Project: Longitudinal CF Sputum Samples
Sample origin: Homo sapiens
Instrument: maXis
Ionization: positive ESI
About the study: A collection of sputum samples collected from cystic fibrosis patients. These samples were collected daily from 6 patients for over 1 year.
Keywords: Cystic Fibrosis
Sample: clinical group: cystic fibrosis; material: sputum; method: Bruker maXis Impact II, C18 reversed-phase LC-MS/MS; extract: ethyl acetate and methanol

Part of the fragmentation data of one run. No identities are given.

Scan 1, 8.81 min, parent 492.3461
peak_mz | 492.3430 | 489.3193 | 418.3082 | 339.3412 | 338.3436 | 321.3365 | 320.3318 | 279.1170 | 251.1262 | 179.1082 | 163.0692 | 137.0530 | 135.1159 | 123.0372 | 111.0766 | 98.9809 | 95.0813
rel. int. | 5 | 5 | 6 | 7 | 33 | 39 | 100 | 5 | 6 | 6 | 6 | 7 | 5 | 9 | 9 | 10 | 12

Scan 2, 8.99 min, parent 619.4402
peak_mz | 619.4422 | 540.0078 | 339.2948 | 329.1635 | 321.1294 | 307.1478 | 279.1244 | 255.1225 | 193.0819 | 181.0840 | 123.0383
rel. int. | 100 | 8 | 3 | 3 | 4 | 4 | 4 | 4 | 3 | 5 | 8

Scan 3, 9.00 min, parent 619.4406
peak_mz | 619.4400 | 558.0145 | 540.0076 | 477.9913 | 475.9932 | 321.2091 | 319.2213 | 279.1201 | 261.1792 | 249.1122 | 209.0826 | 181.0794 | 179.1097 | 179.0677 | 157.0177 | 137.0539
rel. int. | 100 | 2 | 5 | 3 | 5 | 2 | 3 | 3 | 2 | 3 | 2 | 2 | 3 | 3 | 2 | 3

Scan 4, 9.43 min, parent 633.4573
peak_mz | 633.4526 | 631.3686 | 359.1656 | 329.1550 | 255.1178 | 237.1122 | 181.0846 | 123.0416 | 121.0607
rel. int. | 100 | 6 | 5 | 5 | 7 | 9 | 7 | 7 | 5

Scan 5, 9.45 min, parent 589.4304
peak_mz | 589.4294 | 375.2475 | 323.1411 | 295.1534 | 271.1135 | 181.0793 | 123.0801 | 123.0398 | 121.0605
rel. int. | 100 | 3 | 4 | 5 | 4 | 5 | 4 | 8 | 4

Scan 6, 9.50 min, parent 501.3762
peak_mz | 501.3781 | 296.1593 | 241.0951 | 181.0828 | 137.0530 | 123.0395 | 95.0783
rel. int. | 100 | 3 | 3 | 6 | 4 | 8 | 3

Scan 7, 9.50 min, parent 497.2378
peak_mz | 322.3507 | 293.1368 | 283.1763 | 255.1224 | 251.0839 | 223.0946 | 195.0965 | 193.0863 | 182.0880 | 181.0839 | 137.0551 | 123.0362 | 121.0605 | 89.0548
rel. int. | 61 | 61 | 42 | 48 | 45 | 61 | 78 | 45 | 47 | 46 | 100 | 66 | 74 | 46

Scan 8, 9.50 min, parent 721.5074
peak_mz | 721.5096 | 666.4835 | 542.4913 | 437.2176 | 389.1882 | 365.1874 | 311.1901 | 255.1200 | 223.0917 | 195.0992 | 184.0678 | 146.9799 | 137.0556 | 123.0375 | 121.0589
rel. int. | 100 | 6 | 9 | 6 | 6 | 6 | 6 | 6 | 7 | 6 | 5 | 5 | 5 | 19 | 5

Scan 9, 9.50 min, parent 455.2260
peak_mz | 251.1255 | 249.1089 | 209.0747 | 151.0719 | 133.0840 | 123.0399 | 109.0961 | 85.0227
rel. int. | 63 | 38 | 65 | 39 | 49 | 80 | 79 | 100

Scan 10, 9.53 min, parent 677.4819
peak_mz | 677.4808 | 435.2758 | 371.2623 | 363.1755 | 362.2604 | 329.1582 | 279.1264 | 255.1169 | 237.1243 | 209.0758 | 193.0810 | 184.0705 | 181.0839 | 179.0677 | 123.0391
rel. int. | 100 | 4 | 6 | 4 | 5 | 5 | 4 | 4 | 4 | 6 | 6 | 7 | 5 | 7 | 12

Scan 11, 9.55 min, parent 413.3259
peak_mz | 413.3260 | 209.0745 | 163.1440 | 123.0749 | 123.0391 | 121.1004 | 97.0604
rel. int. | 100 | 6 | 4 | 5 | 11 | 7 | 4

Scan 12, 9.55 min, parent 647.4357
peak_mz | 647.4451 | 399.2012 | 362.2065 | 361.2121 | 345.1978 | 344.1998 | 343.1949 | 341.1618 | 333.1665 | 329.1561 | 321.1667 | 314.1178 | 291.1241 | 283.1183 | 277.1778 | 251.1225 | 237.1160 | 181.0829 | 165.0879 | 137.0575 | 123.0775 | 123.0386 | 121.0602 | 113.0564
rel. int. | 2 | 3 | 5 | 13 | 3 | 21 | 100 | 2 | 3 | 7 | 3 | 2 | 3 | 4 | 3 | 4 | 3 | 7 | 2 | 2 | 3 | 9 | 4 | 3

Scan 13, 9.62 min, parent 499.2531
peak_mz | 497.2752 | 367.1762 | 291.1581 | 285.1331 | 253.1434 | 253.1024 | 237.1101 | 221.1145 | 209.0745 | 195.0966 | 181.0838 | 165.0515 | 137.0542 | 123.1127 | 123.0377 | 109.0628 | 97.0616 | 95.0825
rel. int. | 16 | 20 | 16 | 17 | 16 | 18 | 42 | 20 | 17 | 25 | 32 | 25 | 37 | 21 | 100 | 23 | 21 | 16

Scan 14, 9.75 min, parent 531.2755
peak_mz | 473.3602 | 263.1299 | 255.1190 | 239.1244 | 193.0809 | 135.0749 | 133.0630 | 123.0374 | 120.0856 | 119.0823 | 111.0379 | 109.0987 | 107.0807 | 99.0416 | 95.0831
rel. int. | 4 | 6 | 3 | 4 | 3 | 3 | 11 | 12 | 4 | 100 | 4 | 4 | 6 | 4 | 3

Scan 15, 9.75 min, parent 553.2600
peak_mz | 553.2562 | 419.1826 | 393.2028 | 309.1191 | 307.1461 | 293.1422 | 279.1186 | 251.1255 | 221.1160 | 209.0783 | 193.0825 | 181.0830 | 179.0677 | 137.0541 | 123.0399 | 119.0840
rel. int. | 100 | 16 | 5 | 6 | 6 | 8 | 5 | 8 | 7 | 7 | 11 | 13 | 6 | 10 | 14 | 7

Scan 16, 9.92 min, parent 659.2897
peak_mz | 659.2886 | 657.4686 | 657.4295 | 638.3056 | 583.2568 | 582.2491 | 581.2356 | 527.1741 | 385.1783 | 367.1686 | 341.1550 | 323.1474 | 313.1614 | 309.1295 | 279.1195 | 255.1213 | 211.0939 | 181.0829 | 155.0694 | 137.0541 | 123.0384
rel. int. | 100 | 2 | 1 | 1 | 4 | 3 | 1 | 2 | 1 | 2 | 2 | 1 | 2 | 1 | 3 | 4 | 2 | 2 | 1 | 2 | 2

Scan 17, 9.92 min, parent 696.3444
peak_mz | 693.5058 | 692.5018 | 660.2933 | 659.2897 | 638.3137 | 637.3021 | 583.2480 | 582.2437 | 581.2467 | 526.1833 | 525.1866 | 469.1146 | 449.2453 | 437.2236 | 394.0863 | 393.0869 | 341.1625 | 337.1346 | 337.0159 | 325.1622 | 293.1318 | 267.1230 | 237.1094 | 223.0906 | 207.1007 | 195.0939 | 193.0843 | 184.0725 | 181.0807 | 181.0417 | 139.0710 | 137.0541 | 123.0395 | 121.0595
rel. int. | 8 | 10 | 20 | 100 | 6 | 14 | 4 | 13 | 38 | 6 | 17 | 3 | 3 | 3 | 3 | 9 | 4 | 3 | 5 | 3 | 3 | 4 | 3 | 3 | 5 | 4 | 8 | 8 | 3 | 3 | 3 | 4 | 4 | 3

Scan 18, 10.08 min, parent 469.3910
peak_mz | 415.3599 | 291.2353 | 283.1172 | 267.1190 | 251.1220 | 237.1102 | 223.0957 | 209.0808 | 201.1633 | 195.1020 | 193.0790 | 191.1823 | 177.0900 | 137.1282 | 137.0520 | 135.1176 | 135.0780 | 131.0842 | 125.0931 | 123.1122 | 123.0393 | 121.0964 | 121.0602 | 114.0607 | 109.0984 | 107.0782 | 97.0973 | 97.0586 | 95.0873 | 85.0256
rel. int. | 100 | 68 | 32 | 46 | 41 | 31 | 32 | 48 | 30 | 45 | 33 | 30 | 41 | 39 | 37 | 45 | 37 | 31 | 29 | 30 | 69 | 42 | 63 | 31 | 81 | 34 | 46 | 43 | 39 | 48

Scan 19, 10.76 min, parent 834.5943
peak_mz | 493.4834 | 492.4780 | 476.4800 | 475.4787 | 474.4712 | 462.4692 | 397.1855 | 365.1983 | 329.1584 | 313.1625 | 283.2828 | 282.2772 | 267.1182 | 265.2726 | 264.2695 | 256.2648 | 255.1202 | 254.2482 | 252.2723 | 237.2432 | 237.1101 | 236.2369 | 224.2354 | 223.0958 | 209.0746 | 185.0752 | 184.0721 | 181.0791 | 137.0522 | 124.9981 | 123.0395 | 109.0997 | 99.0415 | 86.0922
rel. int. | 10 | 27 | 3 | 3 | 6 | 6 | 2 | 2 | 2 | 2 | 4 | 6 | 2 | 11 | 49 | 2 | 4 | 10 | 4 | 10 | 2 | 62 | 6 | 2 | 4 | 8 | 100 | 3 | 3 | 5 | 6 | 2 | 2 | 4

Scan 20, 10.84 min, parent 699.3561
peak_mz | 445.3729 | 437.2178 | 425.2095 | 397.1873 | 386.1855 | 345.1671 | 339.1388 | 329.1632 | 321.1691 | 310.1736 | 309.1346 | 293.1368 | 263.1648 | 255.1184 | 253.1412 | 253.1087 | 251.1249 | 239.1259 | 237.1105 | 233.1117 | 223.0924 | 221.1175 | 209.0781 | 197.0779 | 196.0657 | 193.0796 | 184.0729 | 181.0820 | 165.0513 | 163.0751 | 161.0963 | 137.0555 | 123.0393 | 121.0593 | 113.0577 | 86.0929
rel. int. | 3 | 4 | 3 | 3 | 3 | 3 | 3 | 4 | 3 | 3 | 3 | 3 | 4 | 6 | 5 | 4 | 3 | 3 | 5 | 3 | 4 | 3 | 7 | 8 | 3 | 4 | 100 | 5 | 7 | 3 | 4 | 12 | 15 | 3 | 3 | 4

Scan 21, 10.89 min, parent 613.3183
peak_mz | 520.5115 | 381.1921 | 353.1940 | 341.1605 | 329.1537 | 325.1602 | 325.1322 | 311.1617 | 311.1412 | 309.1303 | 297.1314 | 295.1182 | 282.2785 | 265.2734 | 264.2680 | 255.1187 | 253.1100 | 252.2677 | 251.1294 | 239.1201 | 237.1087 | 223.0971 | 207.0961 | 197.0800 | 193.0838 | 186.0739 | 183.0623 | 181.0831 | 177.0894 | 168.0631 | 165.0482 | 144.0645 | 138.0526 | 137.0559 | 126.0512 | 123.0393
rel. int. | 11 | 7 | 6 | 7 | 14 | 10 | 7 | 9 | 8 | 7 | 8 | 7 | 26 | 14 | 100 | 7 | 8 | 19 | 9 | 6 | 19 | 12 | 8 | 10 | 13 | 10 | 8 | 17 | 6 | 20 | 6 | 9 | 72 | 13 | 23 | 17

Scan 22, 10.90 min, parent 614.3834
peak_mz | 520.5099 | 504.5177 | 502.5040 | 371.1808 | 341.1602 | 329.1588 | 311.1430 | 297.1340 | 282.2828 | 265.2717 | 264.2695 | 255.1171 | 253.2722 | 253.1407 | 252.2698 | 239.1239 | 237.1138 | 223.0977 | 211.0912 | 209.0768 | 207.0990 | 204.0871 | 197.0791 | 193.0801 | 186.0767 | 181.0825 | 179.0669 | 177.0877 | 168.0631 | 165.0819 | 144.0622 | 138.0528 | 137.0549 | 126.0493 | 123.0376 | 121.0586
rel. int. | 8 | 6 | 4 | 5 | 5 | 9 | 7 | 6 | 10 | 24 | 100 | 8 | 4 | 8 | 17 | 5 | 8 | 5 | 4 | 5 | 6 | 15 | 8 | 7 | 4 | 18 | 8 | 4 | 16 | 6 | 6 | 83 | 13 | 11 | 12 | 4

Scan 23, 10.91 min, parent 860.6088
peak_mz | 519.5016 | 518.5000 | 501.4894 | 500.4843 | 488.4832 | 439.2286 | 437.1699 | 381.1946 | 353.1881 | 329.1481 | 321.1321 | 313.1612 | 309.1679 | 295.1539 | 281.2697 | 280.2640 | 264.2561 | 263.2561 | 262.2536 | 255.1167 | 251.1258 | 250.2530 | 237.1082 | 236.2349 | 211.0938 | 209.0639 | 195.0991 | 193.0821 | 186.0808 | 185.0755 | 184.0723 | 181.0825 | 179.0684 | 137.0571 | 124.9981 | 123.0397
rel. int. | 10 | 21 | 3 | 8 | 4 | 3 | 3 | 3 | 3 | 3 | 3 | 3 | 4 | 4 | 6 | 19 | 4 | 21 | 100 | 4 | 5 | 8 | 4 | 3 | 3 | 3 | 6 | 3 | 3 | 7 | 87 | 5 | 4 | 5 | 4 | 9

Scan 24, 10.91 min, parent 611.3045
peak_mz | 520.5059 | 365.1973 | 323.1455 | 313.1624 | 311.1524 | 309.1318 | 295.1524 | 282.2786 | 267.1206 | 265.2729 | 264.2690 | 255.1152 | 253.1067 | 252.2657 | 249.1092 | 239.1235 | 237.1122 | 235.1314 | 223.0941 | 209.0776 | 205.1122 | 204.0874 | 197.0783 | 193.0797 | 186.0709 | 181.0852 | 168.0636 | 139.0550 | 138.0519 | 137.0552 | 127.0374 | 126.0518 | 123.0380 | 121.0604 | 96.0405 | 95.0812
rel. int. | 9 | 6 | 8 | 9 | 5 | 7 | 5 | 15 | 6 | 7 | 100 | 7 | 5 | 10 | 6 | 5 | 11 | 9 | 5 | 6 | 5 | 8 | 10 | 9 | 5 | 16 | 24 | 6 | 68 | 11 | 6 | 10 | 23 | 7 | 5 | 5

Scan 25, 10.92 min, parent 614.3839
peak_mz | 520.5036 | 502.5029 | 341.1536 | 329.1611 | 323.1507 | 313.1614 | 311.1471 | 307.1451 | 295.1510 | 282.2799 | 267.1247 | 265.2710 | 265.1447 | 264.2677 | 255.1165 | 253.2598 | 252.2702 | 251.1232 | 239.1192 | 237.1110 | 235.1333 | 223.0910 | 211.0918 | 209.0790 | 207.0980 | 204.0866 | 195.0989 | 186.0742 | 181.0821 | 168.0638 | 165.0526 | 144.0628 | 139.0580 | 138.0524 | 137.0530 | 123.0366
rel. int. | 10 | 8 | 4 | 11 | 8 | 8 | 6 | 4 | 7 | 17 | 7 | 25 | 6 | 100 | 8 | 6 | 8 | 10 | 7 | 11 | 7 | 6 | 7 | 5 | 6 | 16 | 6 | 12 | 13 | 19 | 8 | 8 | 7 | 88 | 5 | 16

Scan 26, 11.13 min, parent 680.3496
peak_mz | 644.2963 | 643.2935 | 622.3165 | 621.3082 | 565.2487 | 510.1898 | 509.1858 | 453.1239 | 335.1778 | 279.1146 | 271.2064 | 223.0520 | 215.1446 | 184.0713
rel. int. | 20 | 100 | 3 | 5 | 7 | 5 | 22 | 8 | 5 | 12 | 5 | 6 | 2 | 3

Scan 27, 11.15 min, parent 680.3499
peak_mz | 644.2971 | 643.2933 | 622.3126 | 621.3130 | 566.2507 | 565.2484 | 510.1902 | 509.1862 | 453.1252 | 335.1772 | 279.1147 | 271.2099 | 223.0515 | 215.1405 | 184.0734
rel. int. | 21 | 100 | 2 | 6 | 3 | 6 | 6 | 22 | 7 | 5 | 8 | 4 | 8 | 2 | 4

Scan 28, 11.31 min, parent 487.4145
peak_mz | 487.4145 | 485.3991 | 485.2888 | 237.1112 | 233.1042 | 209.0777 | 191.1031 | 181.0809 | 165.0909 | 137.0538 | 123.0395
rel. int. | 100 | 13 | 3 | 4 | 3 | 4 | 3 | 5 | 5 | 5 | 4

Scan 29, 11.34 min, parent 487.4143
peak_mz | 487.4144 | 485.3978 | 283.1163 | 255.1186 | 209.0777 | 207.0922 | 197.0739 | 195.1018 | 181.0848 | 165.0902 | 137.0533 | 123.1169 | 123.0378 | 109.0973 | 101.0576 | 95.0830
rel. int. | 100 | 9 | 4 | 5 | 10 | 4 | 7 | 4 | 12 | 7 | 4 | 5 | 9 | 7 | 6 | 4

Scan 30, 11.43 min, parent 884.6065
peak_mz | 884.6052 | 722.5430 | 603.5338 | 497.2365 | 479.2557 | 427.1951 | 385.1899 | 349.1997 | 341.1651 | 323.1473 | 305.9710 | 295.1534 | 293.1372 | 267.1207 | 255.1197 | 253.1012 | 237.1078 | 235.1319 | 207.0986 | 197.0774 | 184.0718 | 137.0551 | 123.0788 | 123.0396
rel. int. | 100 | 1 | 1 | 1 | 1 | 1 | 1 | 1 | 1 | 1 | 1 | 1 | 2 | 1 | 1 | 1 | 1 | 1 | 1 | 1 | 9 | 1 | 1 | 2

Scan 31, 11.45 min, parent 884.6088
peak_mz | 884.6073 | 722.5599 | 605.5419 | 477.2350 | 421.2336 | 409.2169 | 351.1734 | 347.0932 | 341.1605 | 323.1525 | 305.9819 | 305.1306 | 295.1546 | 267.1220 | 265.1434 | 255.1227 | 253.1087 | 251.0901 | 237.1133 | 235.1311 | 223.0892 | 221.0849 | 209.0793 | 197.0776 | 193.0806 | 185.0734 | 184.0733 | 181.0836 | 153.0506 | 151.1452 | 123.0384
rel. int. | 100 | 1 | 1 | 1 | 1 | 1 | 1 | 1 | 1 | 1 | 2 | 1 | 1 | 1 | 1 | 1 | 1 | 1 | 1 | 1 | 1 | 1 | 1 | 2 | 1 | 1 | 7 | 1 | 1 | 1 | 3

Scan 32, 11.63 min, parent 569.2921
peak_mz | 329.1600 | 323.1475 | 309.1449 | 307.1530 | 295.1522 | 295.1147 | 281.1360 | 279.1204 | 267.1225 | 263.1262 | 255.1196 | 251.1247 | 251.0900 | 239.1245 | 237.1062 | 235.1309 | 223.0921 | 221.1125 | 211.0909 | 209.0786 | 197.0823 | 195.0983 | 193.0824 | 183.0608 | 181.0820 | 179.1029 | 179.0670 | 165.0511 | 137.0559 | 125.0171 | 123.1138 | 123.0773 | 123.0397 | 121.0609 | 109.0994 | 97.0599
rel. int. | 17 | 14 | 16 | 21 | 15 | 18 | 13 | 18 | 20 | 21 | 24 | 31 | 14 | 17 | 26 | 13 | 29 | 16 | 18 | 31 | 17 | 29 | 17 | 19 | 38 | 18 | 25 | 19 | 59 | 19 | 21 | 23 | 100 | 24 | 18 | 16

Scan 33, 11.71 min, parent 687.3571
peak_mz | 685.5528 | 685.4431 | 409.2246 | 385.1809 | 383.2047 | 383.1659 | 381.1845 | 369.1920 | 367.2114 | 329.1578 | 323.1470 | 295.1516 | 293.1425 | 267.1198 | 255.1170 | 253.1036 | 237.1091 | 235.1325 | 221.1147 | 211.0937 | 209.0770 | 197.0764 | 195.0964 | 193.0868 | 184.0733 | 183.0599 | 181.0817 | 179.0672 | 177.0899 | 139.0722 | 137.0556 | 124.9999 | 123.0752 | 123.0388 | 121.0580 | 111.0024
rel. int. | 10 | 11 | 8 | 10 | 7 | 9 | 8 | 11 | 6 | 9 | 11 | 11 | 7 | 11 | 18 | 9 | 12 | 10 | 8 | 9 | 15 | 16 | 11 | 10 | 100 | 8 | 20 | 13 | 6 | 8 | 12 | 7 | 7 | 24 | 13 | 9

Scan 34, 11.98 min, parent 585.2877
peak_mz | 529.4661 | 455.2240 | 343.1703 | 339.1456 | 329.1563 | 325.1634 | 323.1487 | 313.1632 | 311.1463 | 295.1164 | 293.1360 | 283.1064 | 282.1090 | 279.1202 | 267.1225 | 265.1674 | 265.1072 | 255.1258 | 253.1040 | 251.0931 | 249.1137 | 237.1085 | 223.0948 | 221.1137 | 211.0977 | 209.0785 | 197.0740 | 195.0991 | 193.0857 | 181.0818 | 165.0870 | 163.0687 | 138.0611 | 137.0550 | 123.0375 | 121.0606
rel. int. | 50 | 28 | 30 | 48 | 78 | 35 | 40 | 32 | 45 | 40 | 29 | 29 | 44 | 70 | 55 | 29 | 27 | 41 | 38 | 32 | 30 | 75 | 71 | 27 | 54 | 46 | 61 | 36 | 49 | 77 | 34 | 41 | 54 | 100 | 87 | 46

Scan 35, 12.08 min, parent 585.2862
peak_mz | 583.4805 | 569.4880 | 529.4657 | 341.1554 | 337.1617 | 329.1592 | 327.1842 | 327.1333 | 325.1617 | 313.1609 | 309.1271 | 295.1260 | 283.1156 | 279.1240 | 269.1354 | 267.1169 | 255.1189 | 253.1023 | 251.1212 | 251.0897 | 239.1224 | 239.0904 | 237.1109 | 235.1275 | 223.0962 | 221.1130 | 209.0758 | 195.0979 | 193.0800 | 183.0631 | 181.0827 | 165.0521 | 163.0692 | 137.0545 | 123.0383 | 121.0596
rel. int. | 19 | 20 | 21 | 20 | 17 | 38 | 18 | 17 | 42 | 40 | 22 | 19 | 20 | 16 | 18 | 33 | 67 | 24 | 22 | 22 | 20 | 16 | 26 | 19 | 29 | 34 | 42 | 55 | 25 | 23 | 58 | 19 | 19 | 43 | 100 | 19

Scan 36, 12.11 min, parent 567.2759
peak_mz | 351.1769 | 327.3389 | 325.1604 | 323.1474 | 311.3148 | 311.1372 | 310.3109 | 309.3289 | 309.1719 | 307.1627 | 299.3047 | 295.1210 | 293.1382 | 283.2830 | 282.2779 | 281.2964 | 279.1242 | 271.1118 | 267.1212 | 261.1497 | 253.1432 | 251.1242 | 237.1120 | 233.1127 | 223.0921 | 221.1129 | 211.0922 | 209.0749 | 207.1002 | 193.0810 | 191.0681 | 181.0835 | 177.0894 | 137.0569 | 124.0426 | 123.0384
rel. int. | 10 | 11 | 12 | 16 | 13 | 10 | 100 | 7 | 10 | 9 | 15 | 17 | 8 | 19 | 84 | 15 | 17 | 7 | 9 | 8 | 9 | 8 | 12 | 8 | 9 | 9 | 7 | 25 | 8 | 11 | 7 | 19 | 9 | 10 | 7 | 41

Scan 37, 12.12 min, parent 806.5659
peak_mz | 806.5684 | 748.4968 | 747.4844 | 624.5049 | 623.5009 | 602.5299 | 601.5201 | 467.2592 | 425.2203 | 411.1996 | 409.1854 | 385.1862 | 345.1606 | 329.1582 | 321.2094 | 267.1237 | 255.1224 | 239.1215 | 223.0934 | 211.0963 | 209.0785 | 197.0805 | 195.0937 | 193.0866 | 184.0717 | 183.0628 | 181.0816 | 179.0637 | 164.0802 | 153.0518 | 146.9796 | 137.0533 | 124.9954 | 123.0387 | 95.0804 | 86.0933
rel. int. | 14 | 9 | 12 | 7 | 13 | 5 | 14 | 5 | 4 | 6 | 5 | 7 | 4 | 6 | 4 | 7 | 13 | 6 | 7 | 6 | 6 | 6 | 9 | 7 | 100 | 8 | 6 | 8 | 4 | 5 | 30 | 8 | 6 | 22 | 8 | 8

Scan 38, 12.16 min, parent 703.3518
peak_mz | 701.5591 | 699.5993 | 415.1924 | 403.2033 | 387.1953 | 385.1866 | 379.1759 | 341.1581 | 339.1815 | 329.1631 | 327.1768 | 325.1616 | 323.1427 | 281.1311 | 269.1347 | 267.1219 | 255.1207 | 253.1055 | 239.0840 | 237.1043 | 223.0917 | 221.1183 | 211.0947 | 209.0780 | 197.0777 | 195.1004 | 185.0706 | 184.0726 | 181.0816 | 179.1028 | 179.0678 | 177.0882 | 163.0722 | 153.0521 | 137.0530 | 123.0392
rel. int. | 11 | 7 | 5 | 5 | 9 | 6 | 5 | 10 | 6 | 16 | 5 | 8 | 5 | 6 | 9 | 11 | 23 | 9 | 5 | 8 | 9 | 6 | 8 | 8 | 14 | 9 | 5 | 100 | 14 | 7 | 8 | 6 | 6 | 9 | 16 | 23

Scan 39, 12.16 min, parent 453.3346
peak_mz | 453.3353 | 451.3105 | 451.2504 | 325.1620 | 323.1481 | 295.1490 | 279.1989 | 267.1195 | 265.1770 | 265.1407 | 265.1050 | 253.1396 | 253.1060 | 251.1228 | 251.0908 | 237.1062 | 223.1286 | 223.0965 | 221.1143 | 211.0919 | 209.0798 | 207.1004 | 195.0992 | 193.0787 | 189.0382 | 188.0389 | 187.0356 | 183.0586 | 181.0836 | 179.0683 | 163.0755 | 137.0559 | 123.0386 | 121.0567 | 115.0715 | 109.0982
rel. int. | 9 | 3 | 5 | 4 | 4 | 2 | 2 | 4 | 2 | 3 | 4 | 2 | 3 | 3 | 2 | 3 | 2 | 5 | 3 | 2 | 5 | 4 | 3 | 5 | 3 | 12 | 100 | 2 | 5 | 3 | 6 | 4 | 13 | 5 | 3 | 2

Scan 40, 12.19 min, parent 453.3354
peak_mz | 453.3360 | 451.2730 | 451.2303 | 363.1828 | 325.1621 | 323.1490 | 309.1666 | 307.1517 | 267.1230 | 265.1065 | 251.1233 | 251.0904 | 237.1119 | 235.1310 | 223.0913 | 221.1148 | 209.0781 | 207.0992 | 193.0832 | 188.0386 | 187.0357 | 181.0843 | 179.0693 | 165.0887 | 165.0509 | 163.0733 | 153.0872 | 137.0568 | 125.0182 | 124.0454 | 123.0790 | 123.0393 | 121.0612 | 109.0988 | 81.0682
rel. int. | 9 | 2 | 4 | 2 | 3 | 6 | 3 | 3 | 3 | 3 | 4 | 3 | 3 | 3 | 3 | 5 | 8 | 4 | 6 | 11 | 100 | 4 | 4 | 2 | 3 | 2 | 2 | 6 | 3 | 3 | 2 | 12 | 4 | 4 | 2
